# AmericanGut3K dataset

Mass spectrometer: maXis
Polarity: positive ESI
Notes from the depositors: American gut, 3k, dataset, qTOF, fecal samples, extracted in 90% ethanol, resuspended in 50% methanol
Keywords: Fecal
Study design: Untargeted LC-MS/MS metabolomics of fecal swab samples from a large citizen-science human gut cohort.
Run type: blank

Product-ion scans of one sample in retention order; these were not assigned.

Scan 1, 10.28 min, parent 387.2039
387.1988,100; 385.2971,27; 385.2567,33; 384.3263,3; 342.1898,4; 341.1928,12; 339.3435,6; 283.1647,4; 251.1454,3; 209.1116,3

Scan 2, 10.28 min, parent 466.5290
466.5350,100; 421.3644,3; 398.9184,2; 382.9733,2; 271.2440,3; 267.1570,3; 239.1503,3; 207.0454,2; 115.9650,2; 89.0595,3

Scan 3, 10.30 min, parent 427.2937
425.2778,65; 425.2076,53; 407.8842,78; 383.2184,53; 300.9648,49; 226.9539,100; 190.9697,47; 140.9747,53; 107.9690,55; 90.9780,85

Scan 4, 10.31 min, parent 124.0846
124.0862,100; 121.9674,3; 105.9524,2; 100.9467,1; 83.0619,2

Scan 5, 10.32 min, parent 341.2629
341.2627,100; 339.3644,11; 297.0947,7; 204.9835,17; 181.0543,7; 175.1019,7; 173.9249,10; 135.1173,7; 95.0866,12; 90.9764,9

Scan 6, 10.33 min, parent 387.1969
387.1992,100; 385.2870,24; 385.2547,18; 342.2174,4; 319.0529,5; 310.1898,5; 251.1634,4; 169.0376,4; 90.9748,4; 89.0595,4

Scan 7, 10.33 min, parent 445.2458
445.2416,100; 443.3350,33; 443.2966,18; 443.2549,6; 399.2496,9; 399.2269,8; 353.6758,6; 341.1907,8; 299.1583,8; 279.1211,5

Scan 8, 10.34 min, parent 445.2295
443.3151,100; 443.2573,48; 433.5009,30; 399.2378,43; 389.8790,26; 359.6545,21; 353.1329,36; 208.9561,21; 162.0532,23; 89.0589,42

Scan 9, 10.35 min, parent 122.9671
122.9689,100; 98.9507,72; 83.0266,67; 80.9375,33

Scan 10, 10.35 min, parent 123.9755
121.9676,100; 105.9526,60; 83.0602,77; 82.9400,36; 82.0671,60

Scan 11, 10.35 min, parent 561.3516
559.5164,45; 559.3802,100; 558.4359,6; 557.9878,5; 550.2178,6; 516.3112,7; 515.3247,8; 502.1245,7; 335.9506,8; 282.2787,11

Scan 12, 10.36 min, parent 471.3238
471.3281,100; 469.4223,12; 469.3268,7; 469.2007,7; 468.5359,11; 468.4199,15; 270.9815,5; 270.0486,6; 177.1098,5; 126.0883,5

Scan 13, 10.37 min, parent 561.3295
561.3259,100; 559.5188,34; 559.3810,86; 516.3312,4; 515.3201,12; 477.0051,4; 457.2693,4; 282.2799,6; 184.0670,4; 157.1197,4

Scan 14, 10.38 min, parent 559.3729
559.3747,100; 557.0300,8; 556.4314,12; 556.3928,15; 515.3168,28; 390.9653,7; 242.2881,10; 226.9498,12; 203.1203,7; 195.1227,8

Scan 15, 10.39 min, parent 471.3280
471.3275,100; 469.5316,5; 469.4572,4; 469.3869,7; 468.4219,12; 468.3144,7; 424.9705,5; 423.3602,5; 136.1210,5; 115.0753,6

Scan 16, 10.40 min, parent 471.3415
469.2110,40; 468.5378,100; 468.2513,46; 468.2270,59; 467.5421,46; 321.2192,40; 318.1338,41; 271.0125,44; 264.0070,56; 156.0129,48

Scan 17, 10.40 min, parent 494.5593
492.5424,93; 427.2066,60; 405.7684,82; 336.8013,78; 317.1715,76; 270.3222,87; 261.1717,100; 205.0459,78; 190.8981,67; 157.1272,60

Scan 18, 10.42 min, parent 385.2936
385.2900,100; 383.3176,20; 383.2826,22; 383.2313,10; 275.1255,10; 272.0421,10; 218.9313,11; 203.0143,10; 159.0352,10; 130.0468,8

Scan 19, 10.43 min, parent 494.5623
494.5676,100; 492.5365,1; 454.9590,1; 451.9636,1; 435.2656,1; 389.9521,1; 270.3357,1; 242.2849,2; 203.1297,1; 117.0878,1

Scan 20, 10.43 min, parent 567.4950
567.4955,100; 565.5601,18; 565.4637,8; 565.3703,12; 565.0437,8; 564.5848,9; 531.7916,8; 310.3099,25; 121.0147,10; 106.9511,9

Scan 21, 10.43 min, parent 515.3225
513.5140,91; 513.0121,56; 512.4894,56; 469.3150,100; 449.1462,57; 291.2356,59; 231.0852,63; 211.0915,63; 209.0359,63; 83.0860,67

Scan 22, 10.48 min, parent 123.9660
123.9638,100; 121.9655,2; 112.0366,3; 82.9380,4

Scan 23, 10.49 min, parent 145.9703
133.9600,8; 131.9618,15; 123.9641,46; 121.9660,100

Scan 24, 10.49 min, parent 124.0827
124.0866,100; 110.9540,2

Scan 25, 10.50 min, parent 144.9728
131.9613,15; 121.9659,100

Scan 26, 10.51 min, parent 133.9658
123.9642,100; 116.9642,5; 87.0942,10
